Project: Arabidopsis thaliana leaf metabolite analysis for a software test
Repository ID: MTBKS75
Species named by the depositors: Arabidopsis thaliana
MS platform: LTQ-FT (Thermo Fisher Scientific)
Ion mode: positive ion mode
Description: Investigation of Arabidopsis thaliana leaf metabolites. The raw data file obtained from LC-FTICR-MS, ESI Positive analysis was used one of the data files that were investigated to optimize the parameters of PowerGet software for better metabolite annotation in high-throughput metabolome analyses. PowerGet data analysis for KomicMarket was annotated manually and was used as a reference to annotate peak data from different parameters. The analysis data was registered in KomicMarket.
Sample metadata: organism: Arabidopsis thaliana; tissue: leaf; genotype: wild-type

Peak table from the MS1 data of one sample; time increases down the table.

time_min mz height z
46.13 715.404 4.8e5 1
46.13 693.422 2.9e5 1
46.13 710.434 1.4e5 1
46.30 857.504 3.3e5 1
46.30 852.549 3.0e5 1
46.47 235.181 2.1e5 1
46.50 986.607 1.4e5 1
46.53 883.520 1.7e5 1
46.53 878.564 1.6e5 1
46.59 235.181 2.1e5 -
46.63 825.477 8.9e5 1
46.63 820.522 5.7e5 1
46.63 825.459 2.1e5 1
46.63 803.495 1.9e5 1
46.63 820.504 1.2e5 1
46.73 812.517 1.4e5 1
46.89 857.504 1.3e6 1
46.89 835.523 3.7e5 1
46.89 852.572 1.6e5 1
46.92 852.549 1.9e6 1
46.92 852.530 5.0e5 1
46.92 857.485 3.3e5 1
46.92 852.497 2.8e5 1
46.92 857.452 1.7e5 1
47.02 235.181 2.2e5 -
47.02 840.549 1.0e5 1
47.18 796.522 2.1e5 1
47.23 797.446 6.4e5 1
47.26 792.490 1.2e5 1
47.32 235.181 2.2e5 1
47.46 801.477 2.8e5 1
47.63 889.530 2.4e5 1
47.69 235.181 1.7e5 -
47.72 825.477 1.1e5 1
47.94 857.504 1.4e5 1
48.09 801.477 4.2e5 1
48.09 796.522 3.2e5 1
48.21 889.530 6.8e5 1
48.21 884.575 4.1e5 1
48.21 889.509 1.7e5 1
48.21 889.474 1.1e5 1
48.38 968.573 2.0e5 1
48.41 968.597 5.7e5 1
48.41 951.570 3.2e5 1
48.41 973.552 2.1e5 1
48.41 968.531 1.4e5 1
48.45 859.519 4.5e5 1
48.45 789.516 1.5e5 1
48.45 854.545 1.1e5 1
48.49 854.564 4.8e5 1
48.53 829.473 1.3e5 1
48.53 794.506 1.1e5 1
48.78 235.181 2.1e5 1
48.91 235.181 2.4e5 -
48.97 235.181 2.0e5 -
49.14 801.477 1.1e5 1
49.23 799.461 1.5e5 1
49.26 235.181 1.8e5 -
49.41 738.480 3.2e5 1
49.41 743.435 2.7e5 1
49.41 235.181 2.0e5 -
49.64 878.549 1.8e5 1
49.80 635.393 8.3e5 1
49.80 630.437 3.3e5 1
49.80 635.381 1.7e5 1
49.80 613.411 1.5e5 1
49.80 796.521 1.4e5 1
49.86 1000.623 1.5e5 1
50.05 235.181 2.5e5 1
50.21 235.181 1.9e5 1
50.42 778.511 1.7e6 1
50.42 761.485 1.2e6 1
50.42 783.467 9.5e5 1
50.42 778.495 4.1e5 1
50.42 778.469 2.8e5 1
50.42 761.469 2.4e5 1
50.42 783.450 2.2e5 1
50.42 599.432 1.4e5 1
50.42 783.423 1.4e5 1
50.59 235.181 2.0e5 -
50.66 235.181 2.0e5 -
50.72 825.477 1.3e5 1
51.06 810.538 1.1e5 1
51.20 235.181 2.3e5 1
51.43 235.181 2.1e5 -
51.60 778.511 3.3e5 1
51.60 783.467 2.5e5 1
51.64 761.485 2.1e5 1
51.99 810.537 5.9e5 1
51.99 815.493 5.6e5 1
51.99 810.519 1.3e5 1
51.99 815.475 1.1e5 1
51.99 607.256 1.0e5 1
52.13 235.181 2.2e5 -
52.24 235.181 2.1e5 -
52.44 235.181 2.1e5 -
52.79 235.181 2.0e5 -
52.83 815.493 1.1e5 1
52.86 884.484 1.2e5 1
53.04 235.181 1.7e5 -
53.37 663.424 7.3e5 1
53.37 658.469 1.3e5 1
53.37 663.412 1.2e5 1
53.46 780.527 3.5e5 1
53.49 785.482 3.7e5 1
53.78 1124.684 2.2e5 1
53.78 685.437 1.4e5 1
53.78 897.629 1.3e5 1
53.78 721.508 1.1e5 1
53.91 235.181 1.7e5 1
53.95 1123.681 3.4e5 -
54.33 811.498 5.9e5 1
54.33 806.543 3.9e5 1
54.33 811.480 1.2e5 1
54.58 817.509 1.3e5 1
54.95 952.571 1.2e5 -
55.08 540.613 1.4e5 -
55.11 376.038 7.0e5 1
55.14 609.289 1.8e6 1
55.14 378.039 1.1e6 -
55.14 810.431 7.3e5 2
55.14 376.042 7.1e5 1
55.14 380.036 3.1e5 -
55.14 609.271 2.8e5 1
55.14 376.035 1.9e5 1
55.14 540.622 1.8e5 -
55.25 540.947 1.1e5 -
55.28 609.281 9.2e5 1
55.28 378.035 6.2e5 1
55.28 810.415 4.1e5 2
55.28 377.042 1.1e5 -
55.31 235.181 3.9e5 1
55.31 308.001 1.8e5 1
55.39 235.181 2.1e5 1
55.59 609.289 4.1e5 -
55.59 810.431 1.8e5 2
55.59 235.182 1.5e5 -
55.62 308.002 1.1e5 -
55.84 378.038 2.9e5 -
55.84 308.002 2.0e5 -
55.89 609.282 7.4e5 1
55.89 810.417 4.4e5 2
55.89 376.040 3.6e5 -
55.89 235.181 2.0e5 1
55.89 309.999 1.5e5 1
56.00 235.181 3.1e5 -
56.00 309.998 2.0e5 -
56.15 810.417 5.3e5 2
56.15 376.039 4.5e5 1
56.15 235.181 2.9e5 1
56.15 308.001 2.6e5 1
56.15 1123.681 1.2e5 1
56.15 380.033 1.1e5 1
56.15 607.266 1.1e5 1
56.15 376.034 1.0e5 -
56.26 609.294 8.4e5 -
56.26 810.944 5.2e5 2
56.26 235.183 2.0e5 1
56.26 308.006 1.3e5 1
56.26 380.039 1.1e5 -
56.29 376.038 5.1e5 1
56.29 235.181 3.6e5 1
56.29 609.272 2.2e5 1
56.32 609.282 9.2e5 1
56.32 376.040 4.3e5 1
56.32 308.002 2.3e5 1
56.32 811.421 1.8e5 -
56.32 380.034 1.1e5 -
56.49 235.181 2.8e5 -
56.52 810.415 3.3e5 2
56.52 308.001 2.1e5 -
56.80 235.181 2.8e5 1
